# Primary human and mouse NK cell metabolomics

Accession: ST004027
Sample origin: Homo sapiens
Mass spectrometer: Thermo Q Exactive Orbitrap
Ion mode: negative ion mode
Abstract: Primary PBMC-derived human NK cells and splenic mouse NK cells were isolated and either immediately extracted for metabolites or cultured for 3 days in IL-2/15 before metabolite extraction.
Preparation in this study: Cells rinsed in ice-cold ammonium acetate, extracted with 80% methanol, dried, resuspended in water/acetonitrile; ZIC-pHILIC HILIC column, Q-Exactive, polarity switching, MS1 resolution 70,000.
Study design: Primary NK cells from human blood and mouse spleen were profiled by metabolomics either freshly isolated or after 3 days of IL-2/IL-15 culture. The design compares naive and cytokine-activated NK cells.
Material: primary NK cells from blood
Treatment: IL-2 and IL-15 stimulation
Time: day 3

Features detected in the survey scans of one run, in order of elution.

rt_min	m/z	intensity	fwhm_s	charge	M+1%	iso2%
8.78	361.005	4.8e5	17	1	13	6
8.78	215.031	4.3e5	13	-	-	-
8.78	170.995	3.7e5	40	1	4	5
8.78	201.036	3.3e5	13	-	-	-
8.78	294.081	2.8e5	17	-	-	-
8.84	101.023	9.5e5	17	1	4	-
8.84	145.012	7.9e5	14	-	-	-
8.84	401.067	3.5e5	17	-	-	-
8.84	320.073	2.5e5	14	-	-	-
8.84	342.055	2.3e5	14	-	-	-
8.89	140.010	6.6e6	14	1	2	1
8.89	78.957	1.4e6	17	-	-	-
8.89	303.011	1.2e6	14	1	5	-
8.89	347.038	5.4e5	14	-	-	-
8.89	281.029	5.2e5	14	1	31	-
8.89	217.987	4.7e5	14	-	-	-
8.89	295.965	3.1e5	14	-	-	-
8.89	466.011	2.6e5	10	-	-	-
8.89	351.098	2.3e5	17	-	-	-
8.89	444.030	2.3e5	10	-	-	-
8.95	333.057	1.6e6	14	1	10	-
8.95	194.904	2.9e5	30	-	-	-
9.01	172.956	4.0e5	17	-	-	-
9.01	154.946	3.0e5	17	-	-	-
9.06	94.979	1.5e6	17	-	-	-
9.06	154.060	5.3e5	34	-	-	-
9.06	322.043	2.4e5	14	-	-	-
9.12	133.012	4.4e6	10	1	8	2
9.12	96.968	1.4e6	10	-	-	-
9.12	169.097	5.7e5	34	1	8	-
9.12	122.905	3.2e5	17	-	-	-
9.18	115.002	1.8e6	14	1	4	-
9.23	96.968	2.4e6	21	-	-	-
9.23	445.051	7.2e5	13	1	12	-
9.29	216.927	3.3e5	27	-	-	-
9.29	174.945	2.8e5	41	-	-	-
9.29	194.945	2.6e5	24	-	-	-
9.35	191.018	5.5e5	48	1	7	-
9.35	119.033	2.5e5	17	-	-	-
9.41	135.028	2.6e6	17	1	4	-
